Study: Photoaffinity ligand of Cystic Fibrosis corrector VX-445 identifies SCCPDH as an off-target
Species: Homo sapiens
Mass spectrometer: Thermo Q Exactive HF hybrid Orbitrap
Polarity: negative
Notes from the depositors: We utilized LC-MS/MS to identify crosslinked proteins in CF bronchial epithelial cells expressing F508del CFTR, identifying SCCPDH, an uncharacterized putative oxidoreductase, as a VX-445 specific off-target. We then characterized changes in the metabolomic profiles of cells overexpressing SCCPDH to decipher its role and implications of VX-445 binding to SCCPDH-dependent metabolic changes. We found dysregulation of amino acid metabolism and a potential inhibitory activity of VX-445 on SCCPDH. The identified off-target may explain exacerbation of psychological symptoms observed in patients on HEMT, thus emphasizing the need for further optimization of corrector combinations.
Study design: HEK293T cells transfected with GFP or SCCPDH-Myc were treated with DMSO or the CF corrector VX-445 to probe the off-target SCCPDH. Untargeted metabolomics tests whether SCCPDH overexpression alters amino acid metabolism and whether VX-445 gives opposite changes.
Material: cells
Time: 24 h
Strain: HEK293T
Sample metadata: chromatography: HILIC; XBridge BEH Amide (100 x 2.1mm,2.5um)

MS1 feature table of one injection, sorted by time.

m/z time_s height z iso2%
431.016 89 6.0e4 - -
115.076 89 5.6e4 - -
463.022 89 5.2e4 - -
413.025 89 4.9e4 - -
123.901 89 4.4e4 - -
115.039 89 4.3e4 - -
126.904 89 4.2e4 - -
241.072 89 4.1e4 - -
199.007 89 3.5e4 - -
459.011 89 3.2e4 - -
513.019 89 3.0e4 - -
567.351 89 2.8e4 - -
273.098 89 2.7e4 - -
477.002 89 2.5e4 - -
391.116 89 2.4e4 - -
531.010 89 2.4e4 - -
185.027 89 2.3e4 - -
427.041 89 2.2e4 - -
353.049 89 2.2e5 1 -
134.864 89 1.3e5 - -
384.994 89 4.7e4 - -
427.005 89 3.0e4 - -
452.278 89 2.7e4 - -
434.991 89 2.6e4 - -
473.026 89 2.3e4 - -
127.000 90 3.2e4 - -
394.999 90 2.9e4 - -
411.010 90 2.4e4 - -
381.019 90 5.7e4 - -
349.013 90 5.1e4 - -
597.305 90 3.4e4 - -
352.988 90 3.1e4 - -
362.993 90 2.4e4 - -
599.321 90 9.7e4 1 -
367.003 90 6.5e4 - -
302.991 91 2.6e4 - -
377.008 91 2.4e4 - -
121.029 91 4.8e4 - -
334.998 91 4.7e4 - -
165.019 91 1.3e5 1 -
307.112 91 4.6e4 - -
106.041 92 8.5e4 - -
173.926 93 3.7e4 - -
201.076 94 7.4e4 - -
162.838 94 2.3e4 - -
101.061 95 2.5e4 - -
145.050 95 2.0e5 - -
143.071 95 9.3e4 - -
145.086 95 2.8e4 - -
100.933 96 8.4e4 - -
157.050 96 3.4e4 - -
106.041 97 8.7e4 - -
106.041 99 1.3e5 - -
117.055 100 1.7e5 - -
241.989 100 3.2e4 - -
131.071 100 1.4e5 1 -
353.004 100 2.9e4 - -
440.998 100 2.7e4 - -
101.024 100 1.7e5 - -
106.040 100 9.3e4 - -
348.993 100 2.2e4 - -
714.510 101 2.9e4 - -
335.013 101 2.6e4 - -
788.583 101 2.4e4 - -
830.594 101 1.0e5 1 -
743.545 101 5.2e4 - -
762.567 101 2.9e4 - -
701.534 101 2.8e4 - -
245.103 102 1.4e5 - -
742.541 102 1.1e5 - -
700.530 102 5.3e4 - -
164.035 102 5.1e4 - -
716.526 102 1.1e5 1 13
806.584 103 3.9e4 - -
726.546 103 2.8e4 - -
106.040 103 1.1e5 - -
172.097 103 2.6e4 - -
778.563 103 2.2e4 - -
373.010 103 6.7e4 - -
71.014 103 3.0e4 - -
501.036 103 2.6e4 - -
483.009 104 3.6e4 - -
419.032 104 2.9e4 - -
95.025 104 2.5e4 - -
805.582 104 1.4e5 - -
186.998 104 3.8e4 - -
337.029 104 3.8e4 - -
73.029 104 7.0e4 - -
790.599 104 5.5e4 1 -
832.610 104 4.2e4 1 -
395.015 104 2.3e4 - -
106.041 104 9.2e4 - -
744.558 104 5.4e4 1 -
286.996 105 3.1e4 - -
386.990 105 2.2e4 - -
87.045 105 4.5e4 - -
243.078 105 3.6e4 - -
336.993 105 3.6e4 - -
125.060 105 2.8e4 - -
391.290 105 2.4e4 - -
403.001 105 2.2e4 - -
187.061 105 1.2e5 - -
231.081 105 8.3e4 - -
197.093 105 3.1e4 - -
497.024 105 3.0e4 - -
597.019 105 2.7e4 - -
145.051 106 5.8e4 - -
83.025 106 1.7e5 - -
146.057 106 8.1e4 - -
387.026 106 4.2e4 - -
305.023 106 4.0e4 - -
231.087 106 3.3e4 - -
479.034 106 2.6e4 - -
115.003 106 7.1e4 - -
243.087 106 2.9e4 - -
353.024 106 2.7e4 - -
144.923 106 2.6e4 - -
197.003 106 2.5e4 - -
273.098 106 3.9e4 - -
783.643 106 3.6e4 - -
230.988 106 2.8e4 - -
519.026 106 2.7e4 - -
551.033 106 2.4e4 - -
439.002 106 2.4e4 - -
363.029 106 2.3e4 - -
533.006 106 2.3e4 - -
129.019 107 8.4e4 - -
503.195 107 7.2e4 - -
273.017 107 6.1e4 - -
465.018 107 3.7e4 - -
154.992 107 3.6e4 - -
415.021 107 3.6e4 - -
99.045 107 3.4e4 - -
199.007 107 3.4e4 - -
292.102 107 3.1e4 - -
229.072 107 2.9e4 - -
365.024 107 2.8e4 - -
212.998 107 2.5e4 - -
249.019 107 2.4e4 - -
475.022 107 2.3e4 - -
221.004 107 2.3e4 - -
345.018 107 5.7e4 - -
319.002 107 4.5e4 - -
136.862 107 4.1e4 - -
331.023 107 3.4e4 - -
369.035 107 2.8e4 - -
204.989 107 2.8e4 - -
391.024 107 2.4e4 - -
494.194 107 2.4e4 - -
527.015 107 2.2e4 - -
490.188 107 1.4e5 - -
246.091 107 9.0e4 - -
187.941 107 8.1e4 - -
171.012 107 7.2e4 - -
276.991 107 5.4e4 - -
285.001 107 4.7e4 - -
383.015 107 4.1e4 - -
547.021 107 3.2e4 - -
180.033 107 2.7e4 - -
265.011 107 2.3e4 - -
459.011 107 2.2e4 - -
313.081 107 7.9e4 - -
553.214 107 5.5e4 1 -
124.991 107 4.1e4 - -
232.932 107 3.6e4 - -
142.992 107 2.9e4 - -
269.006 107 2.7e4 - -
127.039 107 2.4e4 - -
495.009 107 2.3e4 - -
397.030 107 2.2e4 - -
506.289 108 6.3e4 - -
432.027 108 4.5e4 - -
299.016 108 3.8e4 - -
235.003 108 2.9e4 - -
308.089 108 2.7e4 - -
421.012 108 2.7e4 - -
526.166 108 2.5e4 - -
208.984 108 2.5e4 - -
529.031 108 2.3e4 - -
747.568 108 9.1e4 1 -
202.087 108 6.5e4 - -
782.640 108 5.2e4 - -
267.010 108 4.2e4 - -
469.029 108 3.9e4 - -
252.994 108 3.1e4 - -
211.105 108 3.0e4 - -
96.960 108 2.8e4 - -
174.998 108 2.6e4 - -
289.012 108 2.6e4 - -
235.000 108 2.5e4 - -
202.997 108 2.3e4 - -
633.038 108 2.2e4 - -
281.070 108 1.0e5 - -
82.954 108 7.1e4 - -
134.865 108 5.8e4 - -
513.176 108 5.8e4 1 -
283.067 108 3.4e4 - -
145.051 108 2.4e4 - -
445.012 108 2.3e4 - -
317.007 108 5.2e4 - -
